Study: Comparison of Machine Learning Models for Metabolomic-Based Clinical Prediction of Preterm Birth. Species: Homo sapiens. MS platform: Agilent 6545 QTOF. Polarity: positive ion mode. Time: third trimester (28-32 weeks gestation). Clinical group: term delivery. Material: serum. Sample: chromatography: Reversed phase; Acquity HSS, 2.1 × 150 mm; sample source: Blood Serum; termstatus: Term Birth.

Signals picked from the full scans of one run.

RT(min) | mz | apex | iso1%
7.43 | 365.125 | 1.7e3 | -
7.43 | 371.098 | 1.5e3 | -
7.43 | 275.116 | 1.4e3 | -
7.43 | 230.248 | 1.1e3 | -
7.43 | 339.219 | 1.1e3 | 53
7.43 | 248.117 | 1.1e3 | 34
7.43 | 481.274 | 9.8e2 | -
7.43 | 349.204 | 9.3e2 | -
7.43 | 107.966 | 8.2e2 | -
7.43 | 475.256 | 6.7e2 | -
7.43 | 388.088 | 6.2e2 | -
7.43 | 512.203 | 5.9e2 | -
7.43 | 223.049 | 4.5e2 | -
7.43 | 191.996 | 4.4e2 | -
7.43 | 98.975 | 3.9e2 | -
7.44 | 247.122 | 1.7e3 | 34
7.44 | 461.267 | 1.3e3 | -
7.44 | 240.129 | 1.1e3 | -
7.44 | 183.069 | 7.6e2 | -
7.44 | 349.157 | 7.0e2 | -
7.44 | 356.195 | 6.8e2 | -
7.44 | 245.621 | 6.3e2 | -
7.44 | 482.738 | 4.9e2 | 74
7.44 | 151.567 | 4.9e2 | -
7.44 | 288.289 | 4.7e2 | -
7.44 | 321.084 | 4.3e2 | -
7.44 | 57.069 | 1.8e3 | -
7.44 | 109.101 | 1.3e3 | -
7.44 | 251.125 | 1.1e3 | -
7.44 | 313.097 | 8.9e2 | -
7.44 | 364.117 | 7.9e2 | -
7.44 | 257.106 | 7.2e2 | -
7.44 | 373.663 | 6.1e2 | -
7.44 | 273.078 | 3.8e2 | -
7.45 | 366.182 | 7.4e2 | -
7.45 | 276.157 | 4.7e2 | -
7.45 | 353.193 | 4.1e2 | -
7.45 | 239.635 | 4.1e2 | -
7.45 | 321.103 | 4.0e2 | -
7.45 | 172.028 | 1.9e3 | -
7.46 | 279.156 | 8.6e2 | -
7.46 | 343.208 | 7.2e2 | -
7.46 | 281.135 | 5.7e2 | -
7.46 | 295.187 | 4.6e2 | -
7.47 | 245.115 | 1.6e3 | -
7.47 | 293.172 | 1.2e3 | -
7.47 | 369.224 | 4.6e2 | -
7.48 | 290.268 | 1.2e3 | -
7.48 | 313.197 | 1.2e3 | -
7.48 | 175.080 | 8.4e2 | -
7.48 | 307.150 | 6.4e2 | -
7.48 | 387.234 | 6.3e2 | -
7.48 | 299.182 | 4.9e2 | -
7.48 | 282.113 | 5.6e2 | -
7.48 | 289.140 | 5.1e2 | -
7.48 | 475.286 | 3.8e2 | -
7.49 | 385.182 | 7.3e2 | -
7.49 | 447.255 | 5.3e2 | -
7.49 | 315.177 | 1.2e3 | -
7.49 | 359.203 | 1.0e3 | -
7.50 | 237.146 | 2.2e3 | -
7.50 | 293.135 | 1.1e3 | -
7.50 | 249.146 | 1.1e3 | -
7.51 | 271.151 | 3.9e2 | -
7.52 | 243.158 | 1.0e3 | -
7.52 | 277.141 | 6.3e2 | -
7.52 | 247.130 | 8.5e2 | -
7.52 | 311.146 | 6.6e2 | -
7.52 | 223.169 | 4.4e2 | -
7.52 | 205.119 | 4.3e2 | -
7.53 | 211.130 | 1.0e3 | -
7.53 | 403.229 | 8.0e2 | -
7.53 | 261.169 | 5.4e2 | -
7.53 | 229.143 | 4.0e2 | -
7.53 | 431.260 | 4.3e2 | -
7.55 | 506.305 | 1.1e3 | 50
7.55 | 528.318 | 9.0e2 | -
7.55 | 337.161 | 6.4e2 | -
7.55 | 440.767 | 6.2e2 | -
7.55 | 481.815 | 5.0e2 | -
7.55 | 295.151 | 4.7e2 | -
7.55 | 519.311 | 3.7e2 | -
7.56 | 407.203 | 2.3e3 | 19
7.56 | 462.279 | 1.3e3 | 48
7.56 | 484.794 | 6.2e2 | -
7.56 | 503.828 | 4.8e2 | -
7.56 | 184.169 | 4.4e2 | -
7.56 | 594.357 | 4.2e2 | -
7.56 | 572.846 | 4.1e2 | -
7.57 | 418.253 | 1.4e3 | 38
7.57 | 396.240 | 1.1e3 | -
7.57 | 681.437 | 6.5e2 | -
7.57 | 637.411 | 5.5e2 | -
7.57 | 272.258 | 5.4e2 | -
7.58 | 440.266 | 1.4e3 | -
7.58 | 550.331 | 7.4e2 | 63
7.58 | 725.463 | 5.3e2 | -
7.58 | 528.820 | 5.2e2 | -
7.58 | 459.801 | 5.1e2 | -
7.58 | 177.007 | 4.6e2 | -
